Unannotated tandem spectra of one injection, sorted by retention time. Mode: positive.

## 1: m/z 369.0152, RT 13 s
Strong (33-100%): 203.0518 204.0557 205.0563 366.1088 367.1110 | Medium (8-33%): 185.0425 186.0462 | Weak (0-8%): 122.9247 190.0443 191.0736 203.0127 219.0170 349.1043 365.1054

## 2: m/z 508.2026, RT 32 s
Strong (33-100%): 120.0803 166.0861 | Medium (8-33%): 121.0833 167.0891 | Weak (0-8%): 103.0530 107.0488 127.0391 131.0482 149.0604 291.0928

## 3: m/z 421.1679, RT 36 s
Strong (33-100%): 421.1676 | Medium (8-33%): 127.0389 | Weak (0-8%): 203.0486 242.1007 305.1392

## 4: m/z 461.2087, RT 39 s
Strong (33-100%): 181.0720 | Medium (8-33%): 182.0754 242.0999 273.0506 279.0420 327.0620 403.1021 | Weak (0-8%): 115.0372 133.0463 136.0763 138.0682 145.0502 161.0259 180.0659 200.0455 201.0083 209.0492 243.1048 255.0413 259.0615 261.0296 278.0657 280.0551 281.0778 282.0774 285.1213 292.0934 297.0540 309.0488 315.0592 345.0713 399.0815 404.1119 417.0938 421.1227 432.0600

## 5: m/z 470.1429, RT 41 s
Strong (33-100%): 181.0722 417.0941 | Medium (8-33%): 182.0733 255.0408 273.0514 403.1049 | Weak (0-8%): 137.0818 138.0656 147.0440 163.0604 180.0868 185.1289 218.0573 219.0185 237.0292 256.0449 274.0544 289.1237 291.0581 294.0902 374.0886 399.0851 400.0916 404.1159 405.0997 418.0971 421.1116 423.1122 424.1171 435.1040 467.1553

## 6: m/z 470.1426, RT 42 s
Strong (33-100%): 181.0717 417.0946 | Medium (8-33%): 138.0664 180.0876 182.0747 255.0388 273.0495 403.1050 | Weak (0-8%): 129.1015 137.0825 139.0359 139.0657 183.0806 209.0524 218.0610 219.0178 237.0283 274.0544 288.0814 289.1011 289.1306 291.0606 291.0905 297.0506 315.0627 374.0854 374.1290 399.0846 400.0873 405.1029 418.0979 421.1151 423.0565 423.1092 424.1122 435.1086

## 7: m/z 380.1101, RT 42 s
Strong (33-100%): 181.0717 203.0535 273.0508 | Medium (8-33%): 138.0660 202.1064 220.1170 221.0638 237.0294 255.0389 | Weak (0-8%): 90.0534 124.0724 135.0673 136.0748 137.0821 139.0798 142.0861 154.0840 163.0597 173.1293 181.0170 182.0740 183.0743 184.0970 200.0981 201.1221 204.0565 218.0564 219.0200 221.1181 238.0359 252.0752 274.0516 275.0590

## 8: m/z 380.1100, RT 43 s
Strong (33-100%): 181.0718 203.0543 220.1188 273.0510 | Medium (8-33%): 90.0564 138.0662 182.0733 184.0987 202.1070 221.0639 255.0404 | Weak (0-8%): 98.0229 116.0343 124.0660 147.0457 160.0977 163.0564 166.0871 183.0816 190.1056 199.0983 204.0557 219.0190 237.0272 252.0788 274.0521 276.0781 291.0660

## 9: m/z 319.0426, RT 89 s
Strong (33-100%): 147.0437 | Medium (8-33%): 119.0477 148.0461 169.0237 | Weak (0-8%): 91.0542 173.0032

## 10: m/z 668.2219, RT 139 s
Strong (33-100%): 622.0290 | Medium (8-33%): 357.0844 452.1418 623.0295 | Weak (0-8%): 121.0657 179.0461 245.0656 317.0874 339.0802 386.1147 453.1455 455.1580 471.1158 477.9900 540.0085

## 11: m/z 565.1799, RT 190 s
Strong (33-100%): 127.0384 503.2122 | Medium (8-33%): 145.0453 421.1693 433.1765 504.2080 505.1936

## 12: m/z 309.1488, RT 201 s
Strong (33-100%): 120.0802 | Medium (8-33%): 180.1002 186.0922 | Weak (0-8%): 84.0458 121.0664 121.0841 126.0510 130.0562 131.0475 149.0092 188.1104 219.0171 224.1384 232.0983 237.0254

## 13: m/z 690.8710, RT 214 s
Strong (33-100%): 690.8724 | Medium (8-33%): 402.1617 | Weak (0-8%): 112.0845 115.0860 147.0420 171.0736 199.0676 245.0960 258.1071 268.0919 269.0879 271.1867 285.1169 286.1090 354.7220 363.2307 396.1511 397.1527 400.1511 403.1632 414.1649 484.2961 569.3500 570.3525 633.8290 634.3352 682.3598 689.2655

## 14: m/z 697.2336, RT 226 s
Strong (33-100%): 121.0273 | Medium (8-33%): 97.0269 122.0327 127.0376 139.0401 145.0486 199.0722 211.0603 217.0856 253.1078 355.1192 | Weak (0-8%): 147.0426 163.0597 200.0800 205.0859 212.0657 253.0703 271.0590 271.1000

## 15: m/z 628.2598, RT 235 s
Strong (33-100%): 97.0282 220.0604 400.1237 | Medium (8-33%): 106.0277 124.0398 151.0381 153.0184 221.0625 238.0712 256.0819 401.1251 | Weak (0-8%): 98.0312 123.0438 147.0458 154.0220 171.0808 193.1233 196.0667 199.0750 209.1115 217.0886 239.0761 243.0507 254.0690 255.0717 301.0708 303.1739 466.2045 467.2151 625.0363

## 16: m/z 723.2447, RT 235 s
Strong (33-100%): 147.0438 | Medium (8-33%): 127.0401 148.0473 217.0843 721.2319 | Weak (0-8%): 97.0271 103.0379 145.0496 151.0256 163.0630 177.0544 215.0697 247.0832 253.1152 259.0476 261.0756 271.0850 289.0900

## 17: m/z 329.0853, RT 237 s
Strong (33-100%): 147.0442 | Medium (8-33%): 119.0496 148.0472 | Weak (0-8%): 91.0541 105.0661 120.0573 136.0739 149.0559 285.1259

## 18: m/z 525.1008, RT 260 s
Strong (33-100%): 147.0434 169.0260 175.0396 207.0658 229.0479 | Medium (8-33%): 119.0502 148.0438 173.0049 208.0707 230.0498 268.0832 319.0427 379.0629 | Weak (0-8%): 91.0566 120.0789 176.0409 177.0567 187.0353 247.0596 283.1025 313.0873

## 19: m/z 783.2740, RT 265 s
Strong (33-100%): 207.0649 | Medium (8-33%): 175.0396 208.0675 | Weak (0-8%): 97.0279 127.0356 145.0488 147.0449 163.0764 167.0328 176.0423 177.0521 199.0766 225.0803 229.0495 253.1078 275.0914 297.0937 321.0974 339.1138 477.1743 513.1588

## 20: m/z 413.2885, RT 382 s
Strong (33-100%): 413.2881 | Medium (8-33%): 119.0865 | Weak (0-8%): 371.2116

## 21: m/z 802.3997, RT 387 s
Strong (33-100%): 337.2736 556.3036 | Medium (8-33%): 152.0700 188.0908 220.0362 338.2775 538.2888 557.3080 558.3123 586.3099 | Weak (0-8%): 92.0485 122.0581 140.0708 170.0818 206.1019 294.0754 339.2781 350.1487 365.1020 368.1530 460.2807 478.2958 539.2922 556.1817 568.3073 587.3167 588.3159 604.3318 605.3335 622.3303 640.3417 766.3803 767.3818 784.3957 785.3881 802.3988

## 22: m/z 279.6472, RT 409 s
Strong (33-100%): 184.0730 | Medium (8-33%): 86.0964 104.1000 112.9905 125.0012 131.0049 136.9285 149.0138 154.9431 172.9545 180.9584 185.0736 190.9613 198.9708 216.9757 228.9788

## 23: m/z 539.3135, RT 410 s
Strong (33-100%): 483.2471 | Medium (8-33%): 104.1072 146.9797 337.2740 484.2517 537.2999 | Weak (0-8%): 184.0711

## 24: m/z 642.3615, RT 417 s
Strong (33-100%): 339.2894 | Medium (8-33%): 122.0594 140.0701 152.0706 188.0922 206.1033 294.0739 340.2935 540.3088 558.3194 559.3228 | Weak (0-8%): 106.0641 124.0742 134.0578 153.0720 170.0809 189.0950 220.0376 250.0489 276.0648 286.9914 324.0803 341.2969 463.2183 480.3093 541.3140 560.3344 570.3175 574.3922 588.3309 589.3374 606.3387 607.3401 608.3415 624.3462 642.3682

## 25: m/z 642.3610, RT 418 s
Strong (33-100%): 188.0913 339.2893 | Medium (8-33%): 122.0586 140.0711 152.0711 294.0757 340.2916 540.3063 558.3188 559.3229 | Weak (0-8%): 106.0638 109.1016 123.0618 124.0723 170.0799 171.0853 189.0991 206.1032 220.0338 250.0437 276.0619 295.0708 324.0838 339.1887 341.2941 365.0992 463.2271 541.3128 560.3253 570.3144 588.3226 589.3383 606.3441 624.3447 642.3599

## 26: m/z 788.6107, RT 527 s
Strong (33-100%): 184.0728 | Medium (8-33%): 185.0765 788.6171 | Weak (0-8%): 86.0983 124.9988 186.0739 365.1039

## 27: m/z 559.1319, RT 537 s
Strong (33-100%): 559.1310 | Medium (8-33%): 301.0574 357.0680 | Weak (0-8%): 223.0656 224.0688 225.0401 225.0602 226.0418 227.0282 285.0069 286.0099 287.0121 299.0646 300.0627 302.0555 355.0649 358.0672 365.1027 375.0771 395.2812

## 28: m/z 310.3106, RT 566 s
Strong (33-100%): 310.3112 | Weak (0-8%): 116.1082

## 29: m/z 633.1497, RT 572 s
Strong (33-100%): 633.1508 | Medium (8-33%): 287.0068 299.0653 301.0558 355.0675 357.0668 373.0961 | Weak (0-8%): 91.0564 223.0659 225.0520 226.0587 285.0093 286.0023 300.0642 356.0676 358.0653 359.0229 360.0237 361.0252

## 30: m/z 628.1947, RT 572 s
Strong (33-100%): 223.0638 285.0089 299.0609 355.0699 359.0273 | Medium (8-33%): 73.0478 167.0555 224.0672 225.0430 281.0505 286.0062 300.0631 301.0604 303.0190 356.0663 357.0653 360.0304 361.0306 371.0998 372.1029 373.0848 429.0862 | Weak (0-8%): 207.0271 266.9959 287.0064 297.0797 341.0181 365.1040 374.0871 625.0253

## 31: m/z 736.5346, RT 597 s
Strong (33-100%): 736.5333 | Weak (0-8%): 184.0745 482.3062

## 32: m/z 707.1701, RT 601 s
Strong (33-100%): 707.1697 | Medium (8-33%): 355.0735 | Weak (0-8%): 149.0425 223.0624 224.0652 225.0621 226.0469 281.0526 283.0487 285.0088 287.0067 299.0607 300.0626 301.0584 302.0614 356.0707 357.0746 358.0741 359.0289 360.0280 361.0271 362.0282 365.1019 371.0990 372.0989 373.1024 375.0758 431.0889 432.0835

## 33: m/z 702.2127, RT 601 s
Strong (33-100%): 223.0631 299.0611 355.0700 356.0691 359.0294 | Medium (8-33%): 167.0557 224.0657 225.0421 281.0492 285.0105 297.0803 300.0642 357.0669 360.0299 361.0252 365.1034 371.1021 372.1033 429.0887 430.0912 445.1237 | Weak (0-8%): 73.0482 91.0558 226.0391 266.9995 286.0101 298.0869 301.0593 341.0172 373.0925 374.0923 375.0824 431.0831 602.5231 603.5287 605.5427

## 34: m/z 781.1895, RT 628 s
Strong (33-100%): 184.0732 781.1881 | Medium (8-33%): 299.0601 355.0689 356.0720 357.0685 | Weak (0-8%): 73.0478 91.0573 149.0441 167.0554 185.0787 223.0598 224.0626 225.0459 281.0465 283.0482 285.0098 286.0106 287.0056 297.0846 300.0620 301.0591 358.0674 359.0302 360.0279 361.0275 365.1010 371.1046 372.0974 373.0958 374.1043 417.0371 429.0803 430.0866 431.0894 432.0860

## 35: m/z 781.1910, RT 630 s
Strong (33-100%): 184.0734 781.1855 | Medium (8-33%): 299.0671 355.0722 356.0679 357.0676 360.0328 365.1041 | Weak (0-8%): 185.0775 186.0756 223.0634 225.0453 285.0093 297.0789 300.0600 359.0255

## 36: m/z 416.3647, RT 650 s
Strong (33-100%): 151.0740 | Medium (8-33%): 150.0678 152.0786 191.1060 416.3641 | Weak (0-8%): 123.0821 153.0850 163.1127 177.0923

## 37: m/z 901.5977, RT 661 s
Strong (33-100%): 901.5963 | Medium (8-33%): 591.3690 | Weak (0-8%): 87.0438 417.2410 475.2897 476.2876 533.3260 534.3387 601.5115 602.5296 707.4501 897.7680 899.7585

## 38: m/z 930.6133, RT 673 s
Strong (33-100%): 930.6191 | Weak (0-8%): 533.3201 591.3673 823.5377 928.1384 928.6393

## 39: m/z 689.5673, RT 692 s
Strong (33-100%): 689.5720 | Medium (8-33%): 439.3765 461.3613 467.4103 686.4365 | Weak (0-8%): 183.1764 211.2038 440.3771 462.3665 468.4180 489.3930 490.3935 687.4445 687.5660

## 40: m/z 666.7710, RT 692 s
Strong (33-100%): 666.7704 | Medium (8-33%): 651.4290 | Weak (0-8%): 533.3342 591.3704 651.7745

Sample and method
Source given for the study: food metagenome
Mass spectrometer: maXis
Preparation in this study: Ethanol extraction of food; C18 reversed-phase UHPLC, Bruker maXis Impact QTOF, positive polarity LC-MS/MS.
Method: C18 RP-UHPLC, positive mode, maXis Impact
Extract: ethanol
Material: MMs_Peanut_Chocolate_Candies
Study: GFOP - Food - Plate23 candy complex
Keywords: Global FoodOmics, GFOP, food, candy, complex foods, metabolome
